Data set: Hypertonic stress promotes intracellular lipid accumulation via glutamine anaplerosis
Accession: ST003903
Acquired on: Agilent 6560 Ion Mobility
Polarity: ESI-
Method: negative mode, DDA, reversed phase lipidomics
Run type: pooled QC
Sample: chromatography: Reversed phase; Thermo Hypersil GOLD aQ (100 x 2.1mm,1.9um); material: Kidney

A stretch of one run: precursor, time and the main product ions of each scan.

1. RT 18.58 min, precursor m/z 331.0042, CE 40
tall: m/z 104.9935	152.9994	202.9886	207.0094	211.0549
medium: m/z 107.9159	108.9876	160.0012	177.2230
short: m/z 123.8501	133.9049	142.0347	153.0293	164.9333	172.9539	179.9689	201.0611	220.8142	253.9904	254.0403	272.9431	308.3720

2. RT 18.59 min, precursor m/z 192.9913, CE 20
tall: m/z 152.9962
short: m/z 104.0895	112.8726	113.0093	118.0917	134.0618	141.9850	142.8854	148.8774	153.0345	175.9581	184.1722	188.7773	189.7818

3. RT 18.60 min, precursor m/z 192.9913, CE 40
tall: m/z 107.0515
medium: m/z 122.9001	178.1127	185.8368	188.1923
short: m/z 114.9245	119.0040	127.8831	129.9119	131.9927	137.9982	144.9458	149.8079	161.8103	170.2214	170.8298	181.8581	183.0451	184.9326	190.8610

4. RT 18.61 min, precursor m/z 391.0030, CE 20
tall: m/z 128.9944	146.9868	204.9902	217.0300	227.0057	229.0704	264.0064	264.9928	266.9879	303.0054	306.9885	311.9978	320.9771	330.9799	371.9768
medium: m/z 150.0549	161.1246	163.8326	239.1267	242.9919	267.3314	312.1320

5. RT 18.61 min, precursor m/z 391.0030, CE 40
tall: m/z 116.9928	139.0775	152.9996	208.9999	212.9916	240.9853	290.9891	326.9977
medium: m/z 165.0137	271.0008
short: m/z 151.8788	161.9686	229.9215	230.9454	233.0901	261.9137	304.9836	308.1889	349.0667	367.1782	373.7360	384.9356

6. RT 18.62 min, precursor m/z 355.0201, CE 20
tall: m/z 179.9865	181.0025	196.9990	211.0006	211.0424	228.9895	231.0043	244.9851	288.9798	294.9803	297.2538	314.9791
medium: m/z 111.0477	271.0395	295.1694	295.3142	308.2987	308.3606	310.3546	337.2745	338.2329
short: m/z 207.2056

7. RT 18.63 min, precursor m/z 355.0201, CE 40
tall: m/z 121.0650	123.0022	140.9933	151.1107	153.9860	190.9908	211.0017	247.0079
medium: m/z 123.0146	164.9893	199.0060	206.9814	257.8950
short: m/z 153.9998	158.8598	170.9089	184.8097	198.9273	231.2889	256.7127	319.2544	352.9684

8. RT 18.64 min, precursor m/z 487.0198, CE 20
tall: m/z 111.0432	113.0621	127.0368	145.0467	148.1156	149.0026	199.0355	204.0419	294.9886	297.0510	302.9864	304.9760	322.9908	354.9827	360.9960	427.0164
medium: m/z 299.0050	308.9944	342.9952	358.9788	380.9884	403.4946

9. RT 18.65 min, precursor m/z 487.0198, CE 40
tall: m/z 176.9982	178.9908	192.9974	202.9863	213.0167	216.9897	238.9875	270.9886	272.9949	288.9903	294.9939	302.9824	322.9818	380.9935
medium: m/z 127.0666	207.0158	209.9972	252.0005	267.7528	281.0030	320.9563	352.0095

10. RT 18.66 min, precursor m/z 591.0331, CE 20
tall: m/z 113.0584	153.0872	180.9930	194.9821	221.1563	253.0014	297.0069	338.9903	352.9764	370.9934	382.9898	392.2806	401.0167	404.9975	406.9974	412.9813	420.9846	427.0008	442.9621	447.9802	492.9911	508.9496

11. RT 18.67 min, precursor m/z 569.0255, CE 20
tall: m/z 101.0178	108.9386	113.0582	146.0545	158.9859	196.0174	197.0049	214.9933	260.9958	268.9834	288.9810	327.0042	341.0058	345.0195	358.9853	380.0482	384.9839	423.0644	431.9981	484.4985	509.4238	549.0751

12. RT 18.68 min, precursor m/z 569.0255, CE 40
tall: m/z 118.9931	125.0967	178.0109	178.0964	218.9921	269.9829	297.9829	303.9927	307.0395	313.2744	314.9853	332.9902	336.9966	340.9771	354.9974	364.9717	376.9768	384.9845	404.9811	421.0465	423.0482	509.9932

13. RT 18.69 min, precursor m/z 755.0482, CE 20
tall: m/z 108.9907	194.9895	220.7531	309.2787	310.0072	319.9828	329.9781	332.9944	353.0051	354.9951	436.9767	503.0052	509.0020	511.0620	512.9839	551.0737	551.9819	577.0812	630.9778	631.0292	715.0138	735.0304

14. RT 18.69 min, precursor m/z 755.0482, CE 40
tall: m/z 136.0511	139.0760	214.9946	218.9794	219.0056	255.9878	257.0175	270.9431	284.1589	307.0018	355.9872	382.9961	393.0333	404.9734	407.0497	453.1478	483.9812	499.0045	502.9742	514.9896	527.0010	554.9806

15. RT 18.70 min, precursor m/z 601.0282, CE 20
tall: m/z 139.0057	241.2157	282.9955	300.8927	319.0154	340.9857	348.9901	376.9854	389.0243	393.0954	397.0263	413.3189	416.9947	434.0232	453.2422	456.9728	495.3075	501.0070	537.3363	541.0074	555.2607	557.3956

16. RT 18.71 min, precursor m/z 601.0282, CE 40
tall: m/z 143.0690	166.9077	198.9930	221.0041	222.9966	246.9954	263.0091	295.1137	296.9848	298.9887	339.9737	344.9897	359.9822	361.9984	365.9943	376.9771	395.9740	406.9912	434.9907	437.0247	456.9919	473.2827

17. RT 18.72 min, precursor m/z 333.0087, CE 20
tall: m/z 151.9742	154.9927	176.9957	188.9962	202.9932	208.9975	213.1492	216.9913	228.9892	229.0134	236.9994	273.0030	312.9876
medium: m/z 212.9958	243.8389	265.1423	307.3535
short: m/z 109.0348	174.2224	199.9190	232.9575	293.7802

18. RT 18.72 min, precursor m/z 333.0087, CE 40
tall: m/z 132.9897	137.0589	178.9768	178.9923	213.9859	216.9874	252.9923
medium: m/z 128.0953	130.0824	157.0508	296.8635	314.0760
short: m/z 137.0979	145.0169	173.9521	188.9541	214.0164	215.9284	222.2528	281.8194	301.7109	326.7272

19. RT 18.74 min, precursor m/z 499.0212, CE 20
tall: m/z 112.9838	127.0005	137.0989	156.9897	165.0142	219.1398	261.0032	284.0121	284.9982	296.0371	315.0272	326.9696	330.9778	333.0177	334.9880	354.9788	356.9735	370.9934	423.2675	439.0045	451.0540	455.0175

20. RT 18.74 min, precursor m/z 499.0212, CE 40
tall: m/z 108.9885	119.0120	124.0488	162.9993	168.0081	173.9774	180.9926	201.0126	246.9981	247.0407	255.0135	268.9887	280.0138	286.0031	288.9939	296.9793	298.2871	314.9887	330.9792	356.0003	359.0298	490.7150

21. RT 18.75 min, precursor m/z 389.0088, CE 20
tall: m/z 146.9849	149.0206	210.9977	259.0026	269.0966	288.9863	304.9853	329.0006	349.0147
medium: m/z 101.0284	150.9180	282.9950	284.9917	321.1648	321.9988	348.9742
short: m/z 119.1216	147.0208	172.0730	207.9319	245.7281	288.2408

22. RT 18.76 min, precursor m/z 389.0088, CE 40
tall: m/z 132.9876	176.9965	186.9960	244.9864	288.9861
medium: m/z 116.9913	167.8393	248.9925	298.6749	311.0764
short: m/z 168.0204	184.0448	193.9377	211.1629	220.0245	239.0461	256.1337	269.1841	279.1759	281.1310	301.9042	386.8411

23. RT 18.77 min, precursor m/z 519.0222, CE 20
tall: m/z 130.9937	207.0052	219.0101	252.9903	267.9920	278.9753	291.0038	309.0789	310.9796	327.0055	329.0122	335.0016	344.0313	354.9977	375.0049	376.9851	388.3200	393.0073	398.9850	435.0174	458.9895	501.4305

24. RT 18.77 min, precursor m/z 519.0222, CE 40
tall: m/z 106.9951	112.9817	130.9932	140.9953	155.0643	190.9931	240.9883	258.9917	264.9847	280.9847	281.0000	286.9916	290.9835	298.9935	304.0081	306.9998	314.9826	334.9972	344.9806	350.9864	361.0045	402.9544

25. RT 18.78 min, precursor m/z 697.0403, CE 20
tall: m/z 129.0589	145.0055	158.9747	197.0009	213.0122	258.9865	264.9840	277.0259	358.0220	379.0556	432.9954	435.0184	454.9976	464.9778	473.0001	487.0228	513.0234	532.9996	552.9936	572.9968	573.0975	618.0016

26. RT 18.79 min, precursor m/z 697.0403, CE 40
tall: m/z 141.0005	159.0088	170.9882	183.0495	213.1490	214.9903	223.0158	288.9859	323.0122	333.0106	336.0057	345.0323	350.9964	377.9796	388.0078	408.9908	440.9872	447.9794	452.9947	456.0814	459.0082	528.0033

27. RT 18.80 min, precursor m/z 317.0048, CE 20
tall: m/z 140.9761	188.9943	226.9951	228.9890	236.9973	252.9839	294.9883
medium: m/z 128.9913	207.2556	229.2262	303.8828
short: m/z 116.8398	149.1794	195.8403	213.1578	216.8490	245.0772	253.0164	269.7988	270.9581	281.8066	284.7229

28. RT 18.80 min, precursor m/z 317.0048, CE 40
tall: m/z 105.0197	137.0255	161.0021	169.9956	190.9931
medium: m/z 132.9892	170.0173	179.0466
short: m/z 105.1457	142.0720	146.1706	149.0643	151.8488	202.2153	203.8412	218.7628	229.0525	250.1156	253.1600	274.9687	303.2505	314.3486

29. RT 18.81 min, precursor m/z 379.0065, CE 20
tall: m/z 116.9953	159.0058	174.9537	182.1009	236.9931	243.0052	247.0017	250.9825	258.9859	273.1328	277.2407	278.9810	282.9646	290.9814	294.9797	295.0135	318.9764	339.0015
medium: m/z 166.9861	215.0149	237.8608	359.9807

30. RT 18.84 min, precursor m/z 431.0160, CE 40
tall: m/z 111.0672	152.9953	200.0445	216.9890	246.9985	262.9953	264.9900	272.0171	277.0208	280.9836	302.9938	306.9827	328.9763
medium: m/z 165.0168	169.0114	184.0717	190.9859	202.9880	217.0241	228.9882	267.0027	326.8593

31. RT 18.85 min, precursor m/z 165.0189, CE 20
tall: m/z 156.9188
short: m/z 110.1266	136.0335	146.9788	147.1811	154.1711	158.8295	160.2046

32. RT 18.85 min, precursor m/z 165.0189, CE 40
tall: m/z 104.1415	106.9106	120.8620	125.0447	127.9342	133.0572	134.9529	137.9091	138.1216	149.8972	149.9739	151.9474	161.9199

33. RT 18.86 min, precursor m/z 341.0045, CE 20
tall: m/z 110.0284	175.0207	202.9855	216.9931	254.9832	276.8434	280.9851
medium: m/z 130.9363	204.9711	217.0213	228.8669	236.9965	242.2536	309.2763
short: m/z 174.9715	212.8638	264.1071	274.3003	276.9844	296.2943	327.6769	339.0582

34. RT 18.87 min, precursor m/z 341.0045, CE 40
tall: m/z 116.9964	135.0432	168.9920	169.0088	199.0026	209.0260
medium: m/z 118.9183	164.9963	183.0107	184.1203	237.0560
short: m/z 117.0238	143.8345	152.0502	157.9191	165.0360	188.0615	188.8299	203.0974	291.2310	301.0530	318.3232

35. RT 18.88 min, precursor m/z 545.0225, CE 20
tall: m/z 112.9857	169.0497	187.0970	244.0274	270.9774	287.0106	307.0005	317.1542	319.0130	363.0001	374.9886	381.0152	382.0026	394.9710	399.0420	400.9864	420.9891	426.9753	444.0161	445.0010	484.9920	505.0304

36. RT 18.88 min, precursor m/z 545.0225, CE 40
tall: m/z 111.0228	128.9941	133.0265	144.9890	166.9935	187.0155	214.9933	226.9903	246.9935	254.9876	257.0258	267.3210	271.0002	275.9881	314.9832	317.0167	320.9719	320.9913	331.9913	340.9932	364.9517	376.9808

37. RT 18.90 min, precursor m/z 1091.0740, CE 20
tall: m/z 168.0232	224.9993	248.9735	276.0167	411.0403	438.9962	457.0466	469.0464	477.0331	481.0352	582.0356	731.9538	837.5012	863.1722	901.0124	905.0408	910.0236	947.0168	987.3856	989.0814	1033.0543	1051.0651

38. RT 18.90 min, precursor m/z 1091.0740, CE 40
tall: m/z 131.9949	153.0918	202.9913	315.0061	350.9734	358.9909	372.9917	450.0498	501.0092	504.9733	581.9659	598.9750	639.9785	677.9763	678.0143	703.0126	773.1220	783.9937	835.0306	958.0366	972.0207	1031.8552

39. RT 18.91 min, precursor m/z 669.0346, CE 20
tall: m/z 166.9907	168.9898	176.9782	190.9942	193.0485	195.0215	205.0033	209.0030	246.9957	266.0094	271.0204	273.0985	302.9685	401.0060	440.9874	464.9695	477.0354	484.9803	507.3720	525.0322	569.0009	622.9950

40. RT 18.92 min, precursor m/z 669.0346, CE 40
tall: m/z 139.1116	152.9956	168.0041	236.9968	263.1990	286.9977	299.0047	314.9894	316.9787	342.0042	359.0087	364.0033	369.0134	377.0063	380.9972	392.9883	407.9719	425.0008	441.0096	464.9839	488.9907	528.9853

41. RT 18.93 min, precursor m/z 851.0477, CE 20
tall: m/z 163.0017	164.9960	251.0072	260.9801	302.9891	313.9846	376.0064	391.0470	394.9808	404.0301	415.1944	550.9908	584.0344	645.0450	647.0119	701.9644	706.9700	707.0051	709.0516	746.9906	748.9801	780.0142

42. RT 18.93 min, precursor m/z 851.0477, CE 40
tall: m/z 145.0490	180.9784	185.0013	196.9994	227.1642	245.9891	248.0102	248.9791	308.9820	314.9671	361.0213	390.9975	432.0165	448.9979	490.9774	496.9830	500.9818	521.9969	579.0067	602.9822	606.9937	627.0007

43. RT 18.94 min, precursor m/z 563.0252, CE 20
tall: m/z 111.0459	112.9839	123.0381	139.0073	207.0011	266.9857	299.0119	303.0066	323.0069	334.9919	346.0344	352.9919	356.0119	358.9901	368.0585	378.9987	402.9817	418.9776	453.0253	463.0053
medium: m/z 166.1256	439.0596

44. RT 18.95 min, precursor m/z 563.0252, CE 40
tall: m/z 174.9965	204.9855	218.9850	222.9948	239.0168	259.0154	260.0043	266.9856	268.9801	271.0148	280.9859	284.9930	288.9866	289.9972	311.0155	323.9873	325.9825	326.9870	328.9965	358.9912	369.9815	371.9846

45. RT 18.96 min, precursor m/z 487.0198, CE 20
tall: m/z 175.9939	203.0025	240.9916	246.9697	265.2170	266.9848	274.9916	300.9795	302.9815	316.9795	318.9828	322.9112	323.0186	342.9996	346.9687	354.0327	359.0309	366.9410	379.0320	379.9844	407.9770	467.0234

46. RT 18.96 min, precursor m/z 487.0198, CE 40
tall: m/z 145.0215	202.9899	228.9872	243.9951	252.0076	302.9866	305.0408	319.9778	322.9872	340.9817	346.9832	369.0026
medium: m/z 233.9840	249.0098	250.9931	285.0017	292.0012	298.9925
short: m/z 241.0015	273.0637	274.0182	473.7128

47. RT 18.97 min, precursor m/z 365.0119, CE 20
tall: m/z 116.9958	131.0480	171.0037	188.9979	197.0013	216.0104	224.9932	240.9901	257.9749	260.0046	275.9728	304.9948	306.9755	345.0174
medium: m/z 178.9956	205.0492	214.0464	239.1698	273.0404	278.9842	294.9732	325.0201

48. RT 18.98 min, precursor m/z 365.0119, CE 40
tall: m/z 131.0100	143.0057	152.9990	178.9734	183.0099	197.0000	228.9901	256.9862	317.0233
medium: m/z 164.9962	165.0092	205.9958	212.9915
short: m/z 101.9546	172.1276	175.8280	191.2166	203.2052	222.2839	271.9904	290.0557	343.1357

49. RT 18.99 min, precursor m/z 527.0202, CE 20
tall: m/z 112.9864	149.0948	162.9939	196.9969	270.0107	317.0075	334.0066	342.9998	343.0194	357.9844	367.0054	375.0425	383.0396	399.0199	403.0536	440.9817	499.0191	507.0051
medium: m/z 170.0248	307.0126	386.9986	407.0322

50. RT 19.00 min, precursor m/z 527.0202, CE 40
tall: m/z 118.9916	183.1744	211.1713	214.9870	228.9815	254.9832	259.0008	260.9982	261.0132	264.9895	276.0151	276.9881	286.9899	294.9856	303.0233	312.9885	314.9852	330.9640	333.0043	337.0123	339.0192	466.9815

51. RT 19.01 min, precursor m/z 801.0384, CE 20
tall: m/z 127.0127	190.9919	240.9789	256.0036	273.0450	274.9817	327.0107	333.0114	345.0342	355.9846	520.9756	523.0615	560.0162	596.0550	616.9816	618.0135	626.0366	638.9942	655.0167	699.4907	716.9937	784.0234

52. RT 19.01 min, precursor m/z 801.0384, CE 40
tall: m/z 109.0314	186.9787	204.9802	253.7393	281.2480	306.9910	311.1747	352.9950	364.9959	397.3243	412.9738	444.0376	470.0292	500.9890	512.9880	534.9787	549.0015	555.0646	588.9698	667.0308	668.5229	730.5007

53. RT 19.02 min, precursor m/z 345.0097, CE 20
tall: m/z 145.0551	172.9995	213.0211	216.0050	228.9904	231.0669	247.0077	284.9816	286.0214	297.0334	345.0128
medium: m/z 194.9315	265.2390	295.6807
short: m/z 143.9311	176.2108	226.1101	229.0472	231.1515	244.2941	261.0704	295.2539

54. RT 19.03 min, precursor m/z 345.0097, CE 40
tall: m/z 163.0283	205.0035	239.9833
medium: m/z 147.0041	289.1386	304.9747
short: m/z 107.8762	117.8915	158.0065	163.0651	195.1743	201.8507	218.9943	233.0318	239.8531	253.1821	272.2428	318.2860	319.2357	326.7398	327.8720	334.1277

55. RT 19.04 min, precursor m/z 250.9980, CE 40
tall: m/z 108.9893	116.9953
medium: m/z 117.1229	133.0015	140.9941
short: m/z 103.0317	109.9479	119.8665	124.9941	126.9373	134.9045	141.8815	182.0457	185.9315	190.9186	192.8547	198.8243	222.1440	228.9525	234.2327	237.0186	237.7953

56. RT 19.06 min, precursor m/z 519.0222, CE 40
tall: m/z 112.9875	192.9848	226.9881	238.9899	264.9911	266.9860	312.9853	313.9848	314.9848	316.9824	331.0041	347.9900	350.9848	354.9719	358.9848	369.0705	390.9892	398.9673
medium: m/z 318.0078	334.9989	341.0138	418.9652

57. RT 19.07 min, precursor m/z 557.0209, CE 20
tall: m/z 129.0507	144.9922	169.0900	197.0014	217.0090	242.9817	243.0047	261.0096	288.9846	302.1528	310.9918	325.0016	339.2841	364.9776	392.9814	395.0134	396.9870	400.9731	433.3132	493.0000	517.0325	538.9825

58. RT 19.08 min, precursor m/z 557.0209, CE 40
tall: m/z 101.0029	108.9910	112.9854	151.0018	220.9900	234.9998	246.9992	248.9982	266.9870	272.9978	279.0021	280.9801	282.9965	292.9991	308.9957	324.9926	347.0320	350.0033	388.9885	395.3201	440.0171	449.4407

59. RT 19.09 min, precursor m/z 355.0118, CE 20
tall: m/z 175.9899	199.0051	210.9969	235.0016	255.1955	292.0204	309.2785	314.9839	335.0083
medium: m/z 190.9859	231.0046	254.9832	297.2430	335.1262
short: m/z 104.8785	191.2070	224.0914	267.0022	279.7977	311.8618	319.3724	348.2487

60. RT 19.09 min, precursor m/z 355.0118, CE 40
tall: m/z 178.9931	181.0081	190.9725	190.9904	266.9702	274.9919	336.7754
medium: m/z 115.1371	140.9964	210.9903
short: m/z 111.8702	183.0839	185.1738	231.9130	257.8140	338.0475	353.4061

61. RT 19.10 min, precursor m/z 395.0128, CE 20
tall: m/z 204.9958	212.9977	222.9795	238.9924	265.0007	267.0102	286.9932	306.9816	333.3156	334.9763	354.9772
medium: m/z 139.0756	139.1125	201.0510	220.2517	243.8759	270.9999	285.0536	294.9822	307.9873	310.9733	349.9051

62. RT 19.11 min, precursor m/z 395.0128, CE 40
tall: m/z 108.0150	116.9830	140.9961	171.0043	179.0096	195.9943	202.9900	226.9919	240.1436	240.9903	258.9966	284.0069	314.9909
medium: m/z 153.1497	166.2038	213.0248	254.9850	327.3389	338.8598
short: m/z 141.8898	346.6674	348.8804

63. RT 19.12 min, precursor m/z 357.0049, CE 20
tall: m/z 111.0465	120.9883	137.0899	143.0704	160.0741	167.0740	171.1424	202.9897	218.9861	229.0014	254.9841	268.9842	277.9840	284.9966	295.2225	306.9458	336.9864	338.3171
medium: m/z 164.0504	271.1887	297.1706
short: m/z 341.6548
